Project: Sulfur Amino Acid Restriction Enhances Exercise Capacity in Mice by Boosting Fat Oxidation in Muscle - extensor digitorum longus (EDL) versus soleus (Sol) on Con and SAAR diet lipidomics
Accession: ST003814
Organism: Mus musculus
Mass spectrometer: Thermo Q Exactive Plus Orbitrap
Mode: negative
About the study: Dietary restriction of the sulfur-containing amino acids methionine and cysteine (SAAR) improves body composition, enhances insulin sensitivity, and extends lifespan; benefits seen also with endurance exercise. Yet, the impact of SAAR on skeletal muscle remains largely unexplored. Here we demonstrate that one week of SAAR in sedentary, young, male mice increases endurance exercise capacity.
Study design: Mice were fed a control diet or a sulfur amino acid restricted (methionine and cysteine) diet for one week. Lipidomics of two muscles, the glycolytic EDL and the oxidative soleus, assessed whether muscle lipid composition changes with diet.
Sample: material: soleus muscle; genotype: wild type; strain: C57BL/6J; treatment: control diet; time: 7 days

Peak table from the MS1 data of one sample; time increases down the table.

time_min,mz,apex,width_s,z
12.21,583.420,1.3e5,8,-
12.23,698.606,1.0e6,11,1
12.23,883.534,1.0e6,8,1
12.23,494.400,9.7e5,10,1
12.23,924.596,4.6e5,8,1
12.23,806.497,4.2e5,8,-
12.23,859.535,3.9e5,11,-
12.23,816.519,3.8e5,8,1
12.23,745.610,2.9e5,8,-
12.23,907.534,2.4e5,8,-
12.23,595.567,1.9e5,6,-
12.23,813.597,1.5e5,7,-
12.23,651.557,1.5e5,42,-
12.23,337.311,1.4e5,22,-
12.25,257.819,5.6e5,36,-
12.25,666.472,3.2e5,7,1
12.25,939.849,2.8e5,8,1
12.25,798.530,2.6e5,8,1
12.25,750.305,2.5e5,10,1
12.25,201.802,2.4e5,46,-
12.25,259.816,2.2e5,34,-
12.25,987.620,2.1e5,7,1
12.25,484.343,1.6e5,7,-
12.25,383.296,1.5e5,8,-
12.25,557.396,1.5e5,8,-
12.25,421.330,1.5e5,18,-
12.28,736.515,8.6e5,11,1
12.28,255.822,5.7e5,39,-
12.28,295.264,4.5e5,10,1
12.28,793.502,3.5e5,8,1
12.28,795.593,2.7e5,14,-
12.28,393.299,2.6e5,8,-
12.28,596.568,1.7e5,10,-
12.28,391.283,1.3e5,8,-
12.30,597.564,5.5e5,10,1
12.30,816.564,3.2e5,14,1
12.30,809.518,2.2e5,14,-
12.30,221.843,2.1e5,38,-
12.30,827.506,1.5e5,10,-
12.32,951.525,4.8e5,11,1
12.32,263.950,3.4e5,11,-
12.32,349.269,3.3e5,8,-
12.32,904.571,2.0e5,14,1
12.32,359.296,1.7e5,22,-
12.32,954.500,1.7e5,6,-
12.32,496.312,1.6e5,10,-
12.32,769.502,1.4e5,10,-
12.32,613.499,1.3e5,10,1
12.35,732.295,8.5e5,8,1
12.35,790.503,6.7e5,11,1
12.35,372.317,6.7e5,10,-
12.35,427.246,3.9e5,8,1
12.35,413.217,3.4e5,11,1
12.35,219.845,3.2e5,36,-
12.35,600.485,2.7e5,8,1
12.35,454.265,2.7e5,10,1
12.35,369.210,2.5e5,8,-
12.35,375.289,1.9e5,10,-
12.35,215.093,1.5e5,28,-
12.35,469.294,1.4e5,10,-
12.35,735.270,1.4e5,6,-
12.35,265.947,1.4e5,14,-
12.35,515.214,1.3e5,11,-
12.37,804.519,1.0e6,15,1
12.37,543.455,7.0e5,8,1
12.39,570.474,6.8e5,8,1
12.39,640.516,2.5e5,14,1
12.39,639.262,2.2e5,8,1
12.39,446.328,1.5e5,11,-
12.39,666.281,1.3e5,13,-
12.42,484.306,6.5e5,10,1
12.42,773.534,6.0e5,11,1
12.42,453.395,1.3e5,15,-
12.44,577.521,6.3e5,15,1
12.44,383.317,4.9e5,27,1
12.44,810.528,3.3e5,13,1
12.44,422.320,3.2e5,10,1
12.44,842.535,1.7e5,11,1
12.46,446.364,9.2e5,8,1
12.46,771.519,8.1e5,14,1
12.46,896.567,4.6e5,10,1
12.46,832.513,3.9e5,17,-
12.46,884.539,3.8e5,11,-
12.46,924.599,3.7e5,10,-
12.46,464.294,1.9e5,8,-
12.46,523.510,1.9e5,11,-
12.46,337.236,1.6e5,46,-
12.46,670.615,1.4e5,8,1
12.49,417.301,4.1e5,11,1
12.49,605.377,3.3e5,10,1
12.49,795.517,1.4e5,7,-
12.49,871.534,1.3e5,10,1
12.51,816.519,5.2e5,10,1
12.51,806.534,5.0e5,22,-
12.51,930.586,3.7e5,10,1
12.51,655.422,3.0e5,11,1
12.51,709.433,2.1e5,10,-
12.51,882.529,1.6e5,18,-
12.51,796.516,1.5e5,11,-
12.53,997.582,1.9e5,8,1
12.53,537.380,1.9e5,15,1
12.53,880.571,1.3e5,18,1
12.56,830.534,6.0e5,11,1
12.56,724.622,2.8e5,14,1
12.56,575.236,2.7e5,8,1
12.56,940.548,2.3e5,15,1
12.56,430.332,1.5e5,7,-
12.58,835.535,9.1e5,17,-
12.58,365.343,6.3e5,11,1
12.58,551.504,3.9e5,11,1
12.58,721.647,3.3e5,13,1
12.58,844.535,1.9e5,11,1
12.58,697.604,1.8e5,14,-
12.58,364.322,1.3e5,10,-
12.60,411.348,3.6e5,13,1
12.60,780.594,2.2e5,17,-
12.60,414.302,1.7e5,10,1
12.63,434.309,9.8e5,10,1
12.63,379.283,5.2e5,10,1
12.63,635.562,2.3e5,27,1
12.63,800.521,2.0e5,8,1
12.63,794.499,1.5e5,10,-
12.63,397.312,1.5e5,11,-
12.63,829.568,1.5e5,8,-
12.65,734.310,9.5e5,10,1
12.65,951.576,8.1e5,10,1
12.65,846.529,7.0e5,11,1
12.65,975.620,4.6e5,10,1
12.65,978.594,3.8e5,11,1
12.65,750.305,3.7e5,10,1
12.65,375.291,2.2e5,10,-
12.65,658.278,1.6e5,8,-
12.65,737.285,1.6e5,10,-
12.65,710.266,1.5e5,7,-
12.65,335.296,1.3e5,11,-
12.67,521.494,8.4e5,10,1
12.67,841.578,3.0e5,17,1
12.67,537.416,2.3e5,10,1
12.67,675.268,1.7e5,8,-
12.67,584.490,1.3e5,8,-
12.70,397.332,9.7e5,21,1
12.70,717.571,8.5e5,14,-
12.70,607.567,3.3e5,13,-
12.70,437.400,3.0e5,13,-
12.70,665.573,2.8e5,21,1
12.70,814.551,2.7e5,13,-
12.70,966.563,1.6e5,15,1
12.70,670.563,1.4e5,13,-
12.70,433.311,1.4e5,17,-
12.72,504.348,7.9e5,10,1
12.72,888.576,2.2e5,10,1
12.72,760.519,1.5e5,14,1
12.72,251.165,1.4e5,11,-
12.72,821.608,1.3e5,29,1
12.74,774.507,5.4e5,8,1
12.74,640.625,2.1e5,10,1
12.74,463.380,1.6e5,24,-
12.74,911.522,1.6e5,6,1
12.74,425.400,1.5e5,28,-
12.74,753.533,1.4e5,7,-
12.77,829.521,9.2e5,8,-
12.77,549.416,5.8e5,10,1
12.77,637.578,3.6e5,36,-
12.77,418.296,2.3e5,10,-
12.77,908.360,2.2e5,8,-
12.77,805.477,1.9e5,8,1
12.77,612.412,1.9e5,10,-
12.77,439.416,1.8e5,31,-
12.77,732.590,1.8e5,14,-
12.77,705.571,1.3e5,14,1
12.79,910.358,2.1e5,8,1
12.79,437.327,1.4e5,18,-
12.79,733.596,1.4e5,14,-
12.79,435.327,1.3e5,46,-
12.79,509.457,1.3e5,39,-
12.81,254.249,3.4e5,8,-
12.81,850.538,3.0e5,11,1
12.81,644.242,3.0e5,10,1
12.84,732.295,4.0e5,8,1
12.84,425.364,2.7e5,25,-
12.84,991.552,2.5e5,10,1
12.84,965.760,2.2e5,24,-
12.84,323.296,2.1e5,14,-
12.84,943.552,1.9e5,10,-
12.84,792.584,1.2e5,7,1
12.86,804.518,8.6e5,10,1
12.86,353.343,8.5e5,56,1
12.86,758.477,3.1e5,13,1
12.86,471.442,3.0e5,10,1
12.86,223.028,1.9e5,15,-
12.86,523.473,1.8e5,14,-
12.86,595.494,1.7e5,11,-
12.86,271.228,1.5e5,56,-
12.88,918.547,1.1e6,11,1
12.88,379.358,5.2e5,11,1
12.88,967.553,5.2e5,11,1
12.88,765.610,4.1e5,61,-
12.88,837.304,1.4e5,10,-
12.91,839.619,1.0e6,32,1
12.91,812.501,6.1e5,10,1
